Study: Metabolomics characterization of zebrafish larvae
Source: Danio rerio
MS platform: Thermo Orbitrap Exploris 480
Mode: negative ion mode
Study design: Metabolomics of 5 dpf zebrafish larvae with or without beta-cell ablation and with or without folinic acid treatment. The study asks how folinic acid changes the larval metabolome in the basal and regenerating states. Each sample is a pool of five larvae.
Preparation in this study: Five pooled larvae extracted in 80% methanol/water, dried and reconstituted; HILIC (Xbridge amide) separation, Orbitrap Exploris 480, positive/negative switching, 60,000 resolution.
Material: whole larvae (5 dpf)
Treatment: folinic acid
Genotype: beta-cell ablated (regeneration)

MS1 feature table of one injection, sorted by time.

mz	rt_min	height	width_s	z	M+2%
115.004	6.99	2.3e5	6	-	-
162.042	6.99	2.1e5	6	-	-
176.058	6.99	2.0e5	4	-	-
208.048	6.99	1.9e5	5	-	-
166.073	6.99	8.6e4	3	-	-
572.272	6.99	7.7e4	7	-	-
290.020	6.99	6.8e4	3	-	-
186.008	6.99	6.7e4	16	-	-
199.080	6.99	5.5e4	5	-	-
217.003	7.00	5.8e5	33	-	-
184.010	7.00	4.6e5	37	-	-
201.026	7.00	3.3e5	26	1	30
347.079	7.00	1.6e5	2	-	-
251.064	7.00	1.6e5	3	-	-
201.125	7.00	1.5e5	13	-	-
119.017	7.00	1.3e5	7	-	-
166.995	7.00	1.2e5	48	-	-
139.043	7.00	9.0e4	10	-	-
265.965	7.00	6.6e4	5	-	-
178.062	7.00	6.4e4	9	-	-
213.124	7.00	5.4e4	9	-	-
145.014	7.01	5.5e5	7	-	-
154.058	7.01	2.4e5	6	-	-
339.093	7.01	1.4e5	7	-	-
182.085	7.01	1.3e5	10	-	-
100.040	7.01	7.8e4	7	-	-
151.061	7.01	6.9e4	6	-	-
90.019	7.01	5.9e4	6	-	-
230.047	7.01	5.2e4	5	-	-
196.048	7.03	6.2e4	7	-	-
162.077	7.04	5.1e5	5	-	-
159.078	7.04	3.3e5	5	-	-
265.123	7.04	1.6e5	5	-	-
285.059	7.04	9.3e4	3	-	-
429.101	7.04	7.5e4	3	-	-
271.044	7.04	6.9e4	3	-	-
78.959	7.04	5.5e4	3	-	-
141.017	7.05	4.4e5	31	-	-
150.031	7.05	3.1e5	7	-	-
414.109	7.05	2.4e5	5	-	-
110.985	7.05	1.9e5	7	-	-
422.118	7.05	1.1e5	7	-	-
131.035	7.05	1.1e5	11	-	-
235.046	7.05	9.9e4	8	-	-
217.035	7.05	9.6e4	16	-	-
371.085	7.05	9.3e4	3	-	-
327.156	7.05	8.8e4	3	-	-
269.212	7.05	5.3e4	31	-	-
178.051	7.06	1.3e5	5	-	-
298.093	7.06	1.0e5	7	-	-
249.059	7.06	7.0e4	15	-	-
641.091	7.07	3.6e5	136	1	-
115.040	7.07	1.9e5	47	-	-
135.042	7.07	7.0e4	3	-	-
314.172	7.07	5.4e4	5	-	-
120.032	7.08	2.8e5	5	-	-
282.005	7.08	1.6e5	5	-	-
83.025	7.08	1.3e5	43	-	-
478.219	7.08	1.3e5	3	-	-
394.156	7.09	5.6e5	5	-	-
126.965	7.09	5.4e5	61	-	-
99.009	7.09	5.1e5	11	-	-
88.004	7.09	3.8e5	34	-	-
293.114	7.09	2.6e5	7	-	-
399.128	7.09	2.5e5	4	-	-
406.111	7.09	1.5e5	5	-	-
278.043	7.09	1.4e5	5	-	-
322.078	7.09	1.2e5	4	-	-
213.071	7.09	9.8e4	14	-	-
196.147	7.09	6.5e4	6	-	-
449.075	7.09	6.2e4	5	-	-
255.113	7.11	2.8e5	5	-	-
399.096	7.11	2.0e5	3	-	-
251.063	7.11	1.2e5	3	-	-
382.115	7.11	1.1e5	9	-	-
157.087	7.11	1.1e5	41	-	-
342.167	7.11	9.2e4	10	-	-
338.056	7.11	8.9e4	5	-	-
237.103	7.11	8.4e4	4	-	-
209.080	7.12	5.8e5	4	-	-
185.046	7.12	5.2e5	10	-	-
262.070	7.12	4.2e5	4	-	-
333.077	7.12	4.0e5	9	-	-
201.041	7.12	3.7e5	15	-	-
403.556	7.12	3.4e5	4	-	-
195.074	7.12	3.3e5	3	-	-
327.063	7.12	3.2e5	4	-	-
190.094	7.12	2.9e5	5	-	-
155.035	7.12	2.8e5	6	-	-
295.998	7.12	2.8e5	3	-	-
417.079	7.12	2.6e5	3	-	-
318.102	7.12	2.1e5	3	-	-
248.054	7.12	1.8e5	5	-	-
332.125	7.12	1.7e5	5	-	-
188.033	7.12	1.7e5	12	-	-
237.091	7.12	1.6e5	7	-	-
187.025	7.12	1.6e5	15	-	-
838.175	7.12	1.4e5	3	-	-
258.146	7.12	1.4e5	5	-	-
127.040	7.12	1.4e5	14	-	-
245.078	7.12	1.3e5	5	-	-
153.019	7.12	1.3e5	9	-	-
229.052	7.12	1.3e5	5	-	-
163.025	7.12	1.2e5	7	-	-
305.063	7.12	1.2e5	5	-	-
302.981	7.12	1.2e5	5	-	-
119.050	7.12	9.9e4	7	-	-
97.030	7.12	9.0e4	7	-	-
172.958	7.12	7.8e4	13	-	-
109.029	7.12	7.7e4	7	-	-
217.119	7.12	7.0e4	5	-	-
111.009	7.12	6.4e4	17	-	-
254.110	7.12	5.5e4	5	-	-
202.049	7.12	5.4e4	8	-	-
286.060	7.13	6.0e5	6	-	-
271.004	7.13	4.0e5	5	-	-
279.099	7.13	3.9e5	4	-	-
178.066	7.13	3.8e5	4	-	-
208.061	7.13	2.4e5	5	-	-
275.088	7.13	2.0e5	6	-	-
286.978	7.13	1.1e5	4	-	-
173.046	7.13	6.5e4	12	-	-
181.064	7.14	3.8e5	5	-	-
328.071	7.14	3.4e5	5	-	-
251.018	7.14	1.4e5	5	-	-
499.051	7.14	1.1e5	3	-	-
79.957	7.14	1.1e5	3	-	-
125.024	7.14	7.1e4	5	-	-
186.008	7.14	6.5e4	9	-	-
360.130	7.15	2.5e5	5	-	-
105.038	7.15	1.5e5	6	-	-
143.071	7.15	6.8e4	13	-	-
794.157	7.16	2.8e5	5	-	-
395.071	7.16	2.2e5	4	-	-
793.155	7.16	1.5e5	3	-	-
71.014	7.16	1.0e5	6	-	-
156.030	7.17	4.3e5	5	-	-
299.055	7.17	2.8e5	3	-	-
117.046	7.17	1.3e5	66	-	-
643.089	7.17	8.7e4	37	-	-
151.043	7.18	5.9e5	5	-	-
130.051	7.18	5.8e5	5	-	-
231.062	7.18	3.5e5	3	-	-
181.058	7.18	3.4e5	5	-	-
88.040	7.18	2.9e5	5	-	-
175.038	7.18	2.3e5	5	-	-
257.078	7.18	1.4e5	4	-	-
150.040	7.18	1.2e5	5	-	-
146.035	7.18	7.7e4	26	-	-
121.088	7.18	7.2e4	3	-	-
158.021	7.18	6.9e4	4	-	-
562.215	7.18	6.5e4	4	-	-
146.082	7.18	6.3e4	3	-	-
261.073	7.20	4.9e5	4	-	-
317.085	7.20	4.7e5	4	-	-
121.082	7.20	3.0e5	6	-	-
473.226	7.20	2.6e5	3	-	-
110.985	7.20	1.9e5	9	-	-
243.062	7.20	1.7e5	3	-	-
302.099	7.20	1.5e5	3	-	-
376.119	7.20	1.3e5	4	-	-
350.095	7.20	1.3e5	3	-	-
273.966	7.20	1.0e5	3	-	-
205.035	7.20	1.0e5	15	-	-
138.971	7.20	1.0e5	3	-	-
404.081	7.20	1.0e5	4	-	-
218.073	7.20	1.0e5	5	-	-
154.018	7.20	8.1e4	5	-	-
133.033	7.20	8.1e4	7	-	-
120.079	7.20	7.9e4	5	-	-
212.060	7.20	7.6e4	6	-	-
565.122	7.20	7.3e4	4	-	-
382.100	7.20	7.3e4	3	-	-
357.109	7.20	6.9e4	5	-	-
182.032	7.20	5.9e4	3	-	-
161.022	7.20	5.7e4	7	-	-
359.156	7.21	2.9e5	3	-	-
392.673	7.21	2.8e5	3	2	-
345.079	7.21	2.6e5	5	-	-
399.681	7.21	2.2e5	3	-	-
227.091	7.21	2.2e5	3	-	-
362.115	7.21	2.1e5	3	-	-
299.103	7.21	1.8e5	3	-	-
115.004	7.21	1.7e5	11	-	-
260.969	7.21	1.4e5	11	-	-
873.060	7.21	1.2e5	3	3	-
115.015	7.21	9.9e4	5	-	-
264.036	7.21	9.8e4	3	-	-
372.116	7.21	9.4e4	4	-	-
154.051	7.21	9.2e4	5	-	-
240.037	7.21	9.1e4	4	-	-
429.087	7.21	8.9e4	3	-	-
296.135	7.21	8.9e4	8	-	-
111.020	7.21	8.3e4	30	-	-
72.009	7.21	7.7e4	7	-	-
786.352	7.21	6.8e4	3	-	-
176.020	7.21	6.5e4	5	-	-
872.390	7.21	6.3e4	4	-	-
89.036	7.22	4.2e5	5	-	-
351.102	7.22	2.3e5	4	-	-
677.330	7.22	1.8e5	4	-	-
349.070	7.22	1.8e5	5	-	-
456.210	7.22	1.8e5	4	-	-
379.110	7.22	1.7e5	3	-	-
700.151	7.22	1.3e5	3	-	-
173.093	7.22	1.1e5	5	-	-
370.136	7.22	1.1e5	3	-	-
433.593	7.22	8.8e4	3	-	-
471.209	7.22	8.2e4	4	-	-
376.190	7.22	7.3e4	3	-	-
544.262	7.22	7.3e4	3	-	-
349.572	7.23	6.1e5	4	-	-
191.020	7.23	5.8e5	9	-	-
147.030	7.23	4.2e5	12	-	-
701.154	7.23	3.0e5	4	-	-
129.019	7.23	2.8e5	5	-	-
303.084	7.23	2.8e5	4	-	-
165.040	7.23	2.5e5	5	-	-
492.713	7.23	2.2e5	3	2	-
316.035	7.23	2.1e5	4	-	-
309.110	7.23	1.8e5	5	-	-
388.172	7.23	1.6e5	3	-	-
255.014	7.23	1.4e5	3	-	-
271.108	7.23	1.2e5	3	-	-
285.073	7.23	8.5e4	3	-	-
676.327	7.23	8.3e4	3	-	-
345.049	7.23	8.3e4	3	-	-
331.133	7.23	7.4e4	3	-	-
202.091	7.23	5.6e4	3	-	-
223.046	7.24	4.3e5	4	-	-
347.049	7.24	3.1e5	3	-	-
439.220	7.24	3.0e5	6	1	-
308.099	7.24	3.0e5	4	-	-
136.024	7.24	2.7e5	7	-	-
120.032	7.24	2.4e5	5	-	-
858.721	7.24	2.3e5	5	3	-
448.590	7.24	2.2e5	5	-	-
549.230	7.24	2.2e5	4	2	-
325.055	7.24	2.0e5	3	-	-
120.070	7.24	1.8e5	5	-	-
272.161	7.24	1.6e5	4	-	-
419.702	7.24	1.4e5	5	2	-
298.024	7.24	1.4e5	8	-	-
297.016	7.24	1.4e5	3	-	-
301.119	7.24	1.3e5	3	-	-
476.091	7.24	1.3e5	3	-	-
209.030	7.24	1.2e5	9	-	-
459.210	7.24	1.1e5	4	-	-
448.089	7.24	1.1e5	5	-	-
554.246	7.24	1.0e5	4	-	-
316.151	7.24	9.6e4	6	-	-
464.202	7.24	8.6e4	3	-	-
548.227	7.24	7.9e4	4	-	-
278.052	7.24	6.8e4	5	-	-
256.089	7.24	5.6e4	3	-	-
313.995	7.25	5.0e5	5	-	-
394.038	7.25	4.2e5	3	-	-
625.119	7.25	4.0e5	4	-	-
218.034	7.25	3.9e5	6	-	-
376.064	7.25	3.5e5	3	-	-
312.558	7.25	3.4e5	3	-	-
344.015	7.25	3.3e5	4	-	-
534.083	7.25	3.1e5	3	-	-
310.036	7.25	3.1e5	3	-	-
457.194	7.25	2.8e5	3	2	-
485.705	7.25	2.7e5	4	2	-
475.130	7.25	2.7e5	3	-	-
567.141	7.25	2.5e5	3	-	-
382.038	7.25	2.4e5	5	-	-
412.112	7.25	2.3e5	5	-	-
519.064	7.25	2.1e5	3	-	-
411.577	7.25	1.9e5	5	-	-
392.126	7.25	1.8e5	4	-	-
331.947	7.25	1.8e5	3	-	-
380.023	7.25	1.7e5	4	-	-
381.108	7.25	1.5e5	3	-	-
334.121	7.25	1.5e5	3	-	-
392.052	7.25	1.5e5	3	-	-
231.968	7.25	1.5e5	4	-	-
360.178	7.25	1.5e5	3	-	-
391.123	7.25	1.4e5	3	-	-
359.067	7.25	1.4e5	3	-	-
858.053	7.25	1.2e5	3	-	-
420.568	7.25	1.1e5	4	-	-
396.128	7.25	1.1e5	3	-	-
624.116	7.25	9.9e4	3	-	-
176.949	7.25	9.5e4	3	-	-
356.183	7.25	9.1e4	4	-	-
219.015	7.25	8.4e4	7	-	-
251.054	7.25	6.7e4	3	-	-
421.588	7.25	6.3e4	3	-	-
243.099	7.25	5.7e4	3	-	-
347.025	7.26	3.7e5	4	-	-
412.078	7.26	3.2e5	4	-	-
249.978	7.26	2.7e5	4	-	-
404.976	7.26	2.4e5	3	-	-
844.050	7.26	1.8e5	5	3	-
182.013	7.26	1.8e5	3	-	-
515.638	7.26	1.5e5	3	-	-
98.972	7.26	1.3e5	4	-	-
254.004	7.26	1.3e5	3	-	-
366.991	7.26	1.1e5	3	-	-
308.038	7.26	9.8e4	3	-	-
391.041	7.26	6.8e4	3	-	-
507.061	7.27	5.5e5	3	-	-
363.020	7.27	4.9e5	3	-	-
271.926	7.27	4.1e5	5	-	-
174.005	7.27	3.8e5	4	-	-
285.945	7.27	2.7e5	3	-	-
451.220	7.27	2.3e5	4	-	-
342.000	7.27	2.3e5	3	-	-
263.071	7.27	1.9e5	4	-	-
168.991	7.27	1.5e5	4	-	-
360.141	7.27	1.3e5	5	-	-
530.247	7.27	1.0e5	3	-	-
360.000	7.27	9.8e4	3	-	-
336.057	7.27	9.7e4	5	-	-
506.058	7.27	9.5e4	3	-	-
368.059	7.27	9.2e4	4	-	-
282.066	7.27	6.3e4	3	-	-
843.381	7.27	6.0e4	3	-	-
491.106	7.29	5.7e5	3	-	-
339.983	7.29	5.3e5	3	-	-
361.061	7.29	5.0e5	5	-	-
195.051	7.29	4.7e5	9	-	-
259.076	7.29	4.5e5	3	-	-
377.166	7.29	4.0e5	4	-	-
297.086	7.29	3.6e5	4	-	-
325.068	7.29	3.5e5	3	-	-
318.072	7.29	3.2e5	4	-	-
323.029	7.29	2.8e5	4	-	-
358.084	7.29	2.5e5	5	-	-
96.960	7.29	2.5e5	2	-	-
479.084	7.29	2.4e5	3	-	-
327.984	7.29	2.3e5	3	-	-
319.055	7.29	2.3e5	3	-	-
440.080	7.29	1.7e5	3	-	-
295.094	7.29	1.7e5	3	-	-
373.173	7.29	1.6e5	4	-	-
284.110	7.29	1.4e5	3	-	-
407.037	7.29	1.4e5	3	-	-
392.565	7.29	1.4e5	4	-	-
412.040	7.29	1.3e5	4	-	-
341.989	7.29	1.3e5	3	-	-
341.083	7.29	1.3e5	3	-	-
366.044	7.29	1.2e5	2	-	-
425.046	7.29	1.2e5	4	-	-
357.994	7.29	1.0e5	3	-	-
311.989	7.29	7.9e4	3	-	-
80.002	7.29	7.2e4	7	-	-
332.147	7.29	6.2e4	5	-	-
140.987	7.30	3.9e5	5	-	-
154.975	7.30	2.9e5	5	-	-
268.974	7.30	2.0e5	3	-	-
283.104	7.30	1.4e5	4	-	-
402.020	7.30	1.3e5	3	-	-
244.130	7.30	1.2e5	7	-	-
168.982	7.30	1.1e5	3	-	-
360.100	7.30	1.1e5	3	-	-
116.983	7.30	7.6e4	3	-	-
232.012	7.30	7.2e4	5	-	-
493.070	7.31	5.0e5	4	-	-
432.030	7.31	4.6e5	4	-	-
367.955	7.31	4.5e5	3	-	-
193.035	7.31	4.2e5	6	-	-
186.992	7.31	1.8e5	12	-	-
431.027	7.31	1.5e5	4	-	-
381.638	7.31	1.3e5	5	-	-
326.110	7.31	1.2e5	3	-	-
332.046	7.31	1.2e5	4	-	-
254.959	7.31	1.0e5	3	-	-
217.030	7.31	8.0e4	3	-	-
404.054	7.32	4.7e5	3	-	-
98.974	7.32	4.3e5	5	-	-
336.131	7.32	3.6e5	5	-	-
285.069	7.32	2.6e5	5	-	-
238.964	7.32	2.5e5	3	-	-
147.043	7.32	2.3e5	5	-	-
324.094	7.32	2.3e5	4	-	-
491.055	7.32	2.2e5	3	-	-
316.091	7.32	2.2e5	4	-	-
267.962	7.32	2.0e5	3	-	-
515.055	7.32	1.8e5	4	-	-
320.092	7.32	1.4e5	4	-	-
129.056	7.32	1.2e5	24	-	-
233.025	7.32	1.1e5	4	-	-
396.112	7.32	8.4e4	5	-	-
245.097	7.33	5.7e5	7	-	-
581.089	7.33	5.4e5	6	-	-
285.973	7.33	5.2e5	9	-	-
216.929	7.33	4.8e5	3	-	-
154.064	7.33	4.7e5	5	-	-
178.940	7.33	4.6e5	9	-	-
184.986	7.33	4.4e5	10	-	-
326.989	7.33	4.0e5	5	-	-
332.006	7.33	4.0e5	3	-	-
120.981	7.33	3.7e5	5	-	-
289.995	7.33	3.6e5	3	-	-
418.041	7.33	3.5e5	3	-	-
673.268	7.33	3.2e5	5	-	-
